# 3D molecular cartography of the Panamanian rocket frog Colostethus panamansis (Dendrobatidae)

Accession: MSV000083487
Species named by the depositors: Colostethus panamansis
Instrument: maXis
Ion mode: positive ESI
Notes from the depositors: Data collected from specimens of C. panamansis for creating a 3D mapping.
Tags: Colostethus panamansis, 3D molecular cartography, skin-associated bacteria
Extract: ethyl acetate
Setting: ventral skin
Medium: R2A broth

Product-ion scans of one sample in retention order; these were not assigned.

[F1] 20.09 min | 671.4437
669.459 99
669.368 29
669.116 24
557.403 28
493.275 33
422.243 27
421.240 36
405.209 24
378.221 39
377.212 66
333.183 56
289.161 29
283.172 69
239.153 24
232.131 48
210.115 51
188.106 82
177.113 58
166.090 47
144.080 63
133.087 100

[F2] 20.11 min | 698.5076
621.415 30
493.258 25
487.319 32
387.272 27
377.213 42
371.237 32
362.927 29
337.106 25
333.189 50
276.153 26
263.152 27
251.035 28
233.178 25
231.195 38
226.952 76
214.153 50
210.117 37
188.106 30
185.134 50
177.111 78
173.156 100
133.083 29
117.088 27
115.112 74

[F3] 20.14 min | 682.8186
681.272 24
657.368 28
657.092 20
507.273 16
421.237 55
419.224 24
410.855 27
377.212 25
375.198 18
366.137 49
365.136 100
338.105 33
337.104 44
336.269 17
284.176 19
283.177 19
254.146 20
226.949 77
216.921 65
210.116 48
199.091 19
188.105 20
177.110 83
175.094 34
173.154 21
144.076 42
133.085 81
117.089 16

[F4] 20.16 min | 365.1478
363.174 77
345.229 23
321.200 22
319.166 31
309.113 30
259.063 21
249.114 21
244.101 22
234.109 20
226.953 52
209.116 26
191.062 25
180.070 20
179.066 28
169.100 20
161.018 24
158.965 100
123.048 21
119.005 23
109.064 29

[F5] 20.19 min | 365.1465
322.211 15
305.088 15
297.069 16
251.027 22
244.102 18
243.102 43
236.141 16
226.949 38
209.096 16
179.111 14
162.034 14
160.969 18
158.964 100
151.083 14
147.005 18
137.056 14

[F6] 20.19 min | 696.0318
671.090 36
670.749 27
601.424 13
487.328 14
429.282 16
420.879 12
377.214 13
362.927 19
354.895 23
352.898 35
347.283 18
272.198 16
254.139 15
243.176 16
233.174 17
231.192 27
226.951 100
218.917 18
216.921 35
214.156 32
210.115 30
188.103 18
185.133 18
173.154 57
158.965 12
133.087 21
117.091 16
115.111 36

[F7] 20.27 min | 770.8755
700.429 5
430.909 16
362.922 24
294.939 8
227.953 4
226.952 100
158.962 18

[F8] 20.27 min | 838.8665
835.592 5
498.903 6
431.918 5
430.914 34
362.925 57
294.936 9
227.955 4
226.950 100
216.924 3
158.966 7

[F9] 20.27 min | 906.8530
904.651 4
702.866 4
700.442 5
634.867 3
589.554 7
588.544 7
587.549 5
567.342 3
566.885 7
513.216 3
498.898 15
488.879 4
432.914 6
430.913 35
363.930 5
362.927 54
360.996 4
294.938 13
227.953 4
226.950 100
216.919 4
200.949 4
162.017 5
158.962 8

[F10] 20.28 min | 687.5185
687.527 13
686.004 7
685.764 100
685.518 6
685.429 84
670.733 6
485.338 6
481.210 11
377.213 6
375.201 8
371.238 8
362.918 8
354.900 14
352.900 7
345.241 9
344.864 7
336.923 9
289.232 6
231.195 15
226.946 14
210.119 11
188.110 7
177.122 6
175.130 9
174.160 6
173.152 62
158.965 11
115.117 6

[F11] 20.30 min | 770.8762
498.901 5
430.908 8
363.933 5
362.927 24
294.938 5
227.956 4
226.952 100
216.923 3
158.964 16

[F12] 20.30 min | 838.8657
566.889 4
498.898 10
430.912 37
363.928 5
362.928 47
352.894 3
311.293 3
294.937 12
226.952 100
158.961 14

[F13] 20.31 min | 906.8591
702.864 5
700.455 5
671.080 3
634.873 3
589.552 5
588.546 12
587.545 6
566.891 11
498.901 14
431.914 7
430.914 48
409.144 3
394.887 3
377.236 4
365.128 4
364.922 3
363.926 4
362.926 64
294.940 15
243.211 3
227.948 7
226.951 100
226.917 6
218.917 6
216.923 5
200.949 8
185.063 3
158.963 14

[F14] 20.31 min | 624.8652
623.033 20
622.029 100
558.015 4
540.008 12
455.982 3
393.975 5
226.951 19
218.917 4
216.923 14
158.962 4

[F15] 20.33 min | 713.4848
711.494 18
711.419 27
710.938 17
692.381 18
626.358 22
514.199 17
471.324 21
421.244 48
377.209 48
375.210 16
362.924 18
333.185 28
331.179 16
314.243 21
254.150 25
242.931 22
232.126 28
226.951 17
221.137 15
216.925 26
210.115 37
199.097 17
188.105 77
177.112 56
158.963 32
146.093 33
144.077 52
133.087 100

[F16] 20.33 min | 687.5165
685.767 51
685.571 8
685.423 100
661.422 15
641.402 8
543.384 10
485.334 6
429.280 8
427.300 8
420.878 9
412.856 9
371.240 14
362.928 8
345.233 16
336.925 7
311.295 10
311.215 7
279.180 6
233.176 11
231.192 11
226.952 22
218.917 9
216.925 15
177.110 12
173.155 18
133.090 11
115.148 6
115.112 8

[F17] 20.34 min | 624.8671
623.029 24
622.030 100
540.008 12
477.985 4
393.971 3
226.951 13
216.922 5
158.964 4

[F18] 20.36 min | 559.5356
557.493 18
557.417 16
542.081 16
515.321 12
513.348 10
493.033 14
480.190 12
435.125 12
423.114 14
324.271 10
312.179 13
309.123 14
281.108 11
275.159 19
251.025 10
226.948 64
226.896 12
218.921 15
218.158 14
216.919 70
202.963 12
193.084 14
184.897 13
177.110 11
162.995 19
158.964 100
147.145 12
137.061 12

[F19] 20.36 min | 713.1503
711.515 20
711.408 20
658.465 23
657.360 19
587.544 19
485.280 19
421.242 32
385.369 20
377.216 49
336.260 21
323.312 19
309.192 23
283.176 34
254.143 19
251.030 36
234.896 23
232.133 24
221.141 31
221.118 29
210.116 62
188.103 36
178.118 43
177.111 100
166.090 84
144.075 32
134.090 38
133.087 58
117.091 20

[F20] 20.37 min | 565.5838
328.344 4
327.340 17
311.316 17
310.310 96
309.327 15
299.305 19
283.283 13
282.279 100
281.294 10
226.949 15
158.963 16

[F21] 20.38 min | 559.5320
546.852 20
542.068 15
495.241 14
492.489 12
441.161 17
423.133 14
409.758 13
365.276 13
359.212 13
345.247 18
332.219 14
320.242 12
301.218 15
295.144 12
269.063 15
254.720 13
247.115 15
226.952 100
219.095 17
218.919 40
216.922 60
181.963 14
174.122 15
158.968 40
147.001 12
133.090 15
131.001 13
107.090 23

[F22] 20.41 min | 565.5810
328.336 9
327.335 22
312.312 3
311.312 28
310.311 100
309.326 12
300.302 6
299.305 20
299.248 3
284.282 3
283.281 19
282.279 90
281.295 17
226.951 19
158.961 6

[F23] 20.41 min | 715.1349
601.440 28
599.449 34
545.366 29
523.348 31
523.261 30
499.336 30
421.248 49
403.267 36
400.234 31
377.219 78
365.130 33
358.773 29
341.341 33
336.759 28
333.189 33
283.179 38
273.133 29
265.160 39
243.934 37
232.130 43
188.101 64
177.115 100
175.091 65
166.097 46
146.096 48
144.075 65
140.066 40
133.089 53

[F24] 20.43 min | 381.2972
337.227 28
336.227 100
322.206 10
320.193 13
315.043 7
308.233 9
293.183 6
292.177 7
291.170 83
279.171 12
263.173 14
263.138 18
261.157 11
236.129 19
235.142 9
235.113 8
234.109 47
225.162 23
206.118 24
180.104 9
178.123 8
178.083 15
166.120 5
158.978 5
157.138 6
131.006 5
126.092 29
112.074 13

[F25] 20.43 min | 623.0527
558.014 48
541.006 11
540.005 100
494.000 6
477.989 32
475.997 17
457.979 6
455.987 10
415.973 22
413.973 14
395.967 7
393.969 21
373.978 7
353.959 5
352.944 5
351.965 11
331.952 17
311.947 5
291.940 5
290.922 5
289.941 10
287.945 4
269.938 8
245.936 6
125.992 7

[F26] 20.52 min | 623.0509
559.019 5
558.017 32
541.007 13
540.004 100
478.980 6
477.989 37
475.991 21
457.986 4
455.987 11
416.953 4
415.973 12
413.977 14
395.966 4
394.973 4
393.974 14
391.972 5
351.959 8
331.953 12
329.958 4
290.934 4
289.942 4
125.991 4

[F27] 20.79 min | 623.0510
559.018 6
558.015 35
541.010 13
540.006 100
478.985 6
477.988 41
475.993 25
457.987 7
455.987 16
415.973 17
413.978 17
393.970 24
353.958 4
351.960 8
333.951 4
331.955 13
329.960 4
289.942 6
287.946 4
269.935 4

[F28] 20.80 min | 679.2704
677.201 5
644.113 5
623.170 4
623.044 5
622.026 8
607.665 7
602.013 4
600.722 4
587.718 5
576.825 6
553.810 5
529.903 6
521.726 5
518.371 7
488.429 5
430.786 5
401.841 4
397.472 8
366.139 21
365.134 100
338.124 6
337.106 48
286.932 5
243.104 4
179.009 5
164.073 4
105.030 5

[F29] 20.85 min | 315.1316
313.237 7
312.997 5
298.881 5
288.904 7
272.136 6
257.056 8
256.173 5
252.083 6
218.866 5
214.930 6
198.930 5
184.986 6
183.127 7
168.107 6
152.022 5
151.978 5
151.941 4
150.062 23
149.060 100
137.967 5
106.036 9
105.033 47
96.085 7

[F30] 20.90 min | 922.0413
858.979 46
849.825 31
830.724 32
781.637 32
772.612 31
730.335 39
708.734 32
706.619 52
698.024 32
669.847 30
636.955 39
623.786 33
622.022 100
599.834 35
541.764 30
418.863 29
413.926 43
373.075 32
337.100 86
318.891 33
280.121 32
259.068 47
224.093 32

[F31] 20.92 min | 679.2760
676.979 5
643.884 7
634.691 6
622.036 9
610.642 5
579.282 6
573.863 6
529.368 7
504.651 6
499.304 5
496.942 8
482.751 12
459.477 5
457.742 5
408.737 5
391.096 6
383.802 5
366.134 17
365.137 100
338.110 10
337.100 45
333.959 5
297.844 7
151.077 7
95.047 8

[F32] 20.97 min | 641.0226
602.015 100
593.809 23
588.840 28
522.302 40
518.761 28
516.997 27
490.728 26
359.896 29
351.964 23
338.102 27
337.095 33
334.081 31
294.837 25
256.934 23
176.058 27
135.081 24
